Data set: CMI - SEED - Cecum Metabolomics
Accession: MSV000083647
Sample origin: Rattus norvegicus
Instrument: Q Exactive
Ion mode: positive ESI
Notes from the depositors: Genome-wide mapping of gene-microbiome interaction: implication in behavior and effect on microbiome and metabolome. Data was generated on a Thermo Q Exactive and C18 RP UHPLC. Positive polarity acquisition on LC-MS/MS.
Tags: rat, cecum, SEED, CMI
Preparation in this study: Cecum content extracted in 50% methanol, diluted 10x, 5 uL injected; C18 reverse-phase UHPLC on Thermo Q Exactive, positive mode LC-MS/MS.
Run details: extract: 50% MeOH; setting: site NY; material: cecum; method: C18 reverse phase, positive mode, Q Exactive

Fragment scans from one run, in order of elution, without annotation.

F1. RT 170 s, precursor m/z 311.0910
70.0657 <45>
90.9313 <52>
265.0847 <434>
292.1995 <64>
311.0912 <1000>

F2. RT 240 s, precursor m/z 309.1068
59.0146 <18>
157.9305 <27>
159.0392 <208>
196.1824 <24>
309.1068 <1000>

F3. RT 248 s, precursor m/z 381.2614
72.0810 <313>
89.1075 <120>
201.7692 <65>
363.3011 <143>
381.2627 <1000>

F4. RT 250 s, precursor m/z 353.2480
53.0067 <55>
81.0700 <72>
95.0858 <74>
157.1012 <142>
197.1339 <68>
199.1492 <76>
211.1481 <175>
225.1647 <107>
239.1789 <114>
243.1378 <75>
251.1817 <87>
335.2382 <103>
353.2498 <1000>

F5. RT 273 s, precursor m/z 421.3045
58.9080 <17>
226.0485 <22>
315.1669 <145>
349.1572 <17>
421.3032 <1000>

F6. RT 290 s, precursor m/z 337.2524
82.0419 <60>
85.0652 <66>
95.0857 <98>
107.0854 <79>
112.9629 <62>
119.0851 <59>
157.1010 <79>
159.1167 <152>
161.1326 <96>
240.9771 <78>
241.1572 <109>
319.2410 <393>
337.2550 <1000>

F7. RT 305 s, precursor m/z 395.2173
62.9822 <373>
137.0727 <31>
296.2855 <34>
322.0438 <30>
395.2168 <1000>

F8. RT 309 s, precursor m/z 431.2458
110.9108 <58>
327.1041 <73>
413.2373 <359>
414.2426 <83>
431.2465 <1000>

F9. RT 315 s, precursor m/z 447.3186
151.1820 <56>
384.9502 <73>
447.3189 <1000>

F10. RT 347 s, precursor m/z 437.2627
79.1062 <36>
155.8822 <34>
181.2151 <40>
404.7823 <37>
437.2635 <1000>

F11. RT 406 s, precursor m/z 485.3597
61.6483 <55>
65.1148 <54>
66.6397 <61>
105.3420 <73>
226.3429 <69>
231.7302 <61>
249.3970 <83>
390.5278 <78>
485.3638 <1000>

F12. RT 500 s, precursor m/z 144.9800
62.9294 <210>
103.9555 <147>
121.9661 <1000>
144.9821 <30>

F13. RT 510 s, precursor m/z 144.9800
62.9294 <201>
103.9555 <132>
121.9661 <1000>
144.9821 <32>

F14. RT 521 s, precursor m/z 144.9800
62.9294 <192>
103.9555 <150>
121.9661 <1000>
144.9821 <32>

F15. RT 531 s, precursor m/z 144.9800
62.9294 <192>
103.9555 <145>
121.9661 <1000>
144.9821 <32>

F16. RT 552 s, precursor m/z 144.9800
62.9294 <199>
103.9555 <120>
121.9661 <1000>
144.9821 <36>

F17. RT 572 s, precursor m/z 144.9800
62.9294 <193>
103.9556 <113>
121.9661 <1000>
144.9822 <34>

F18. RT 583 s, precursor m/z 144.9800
62.9294 <223>
103.9556 <121>
120.9646 <37>
121.9661 <1000>
144.9827 <35>

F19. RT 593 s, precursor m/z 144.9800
62.9294 <215>
103.9555 <141>
120.9653 <31>
121.9661 <1000>
144.9828 <28>

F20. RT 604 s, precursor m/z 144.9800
62.9294 <178>
103.9555 <115>
121.9661 <1000>
144.9817 <34>

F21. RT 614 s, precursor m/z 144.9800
62.9294 <195>
103.9555 <123>
121.9661 <1000>
144.9820 <35>

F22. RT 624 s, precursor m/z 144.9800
62.9294 <198>
103.9555 <124>
121.9661 <1000>
144.9821 <33>

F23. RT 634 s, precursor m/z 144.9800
62.9294 <201>
103.9556 <125>
121.9661 <1000>
144.9821 <37>

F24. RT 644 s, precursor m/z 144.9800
62.9294 <193>
103.9555 <124>
121.9661 <1000>
144.9821 <34>

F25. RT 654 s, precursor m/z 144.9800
62.9294 <183>
103.9555 <128>
121.9661 <1000>
144.9821 <35>

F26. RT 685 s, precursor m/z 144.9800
62.9295 <184>
103.9556 <126>
121.9661 <1000>
144.9821 <34>

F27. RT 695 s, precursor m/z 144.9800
62.9294 <198>
103.9555 <140>
121.9661 <1000>
144.9821 <34>

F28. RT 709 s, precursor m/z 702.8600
90.9766 <534>
158.9641 <586>
226.9515 <1000>
227.9559 <21>
362.9278 <122>
483.4880 <21>

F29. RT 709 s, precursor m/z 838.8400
64.9988 <28>
90.9767 <391>
111.1491 <31>
117.0414 <36>
158.9644 <511>
170.1969 <32>
226.9517 <1000>
286.8345 <39>
362.9270 <156>
400.8281 <38>
430.9124 <56>
594.6701 <50>
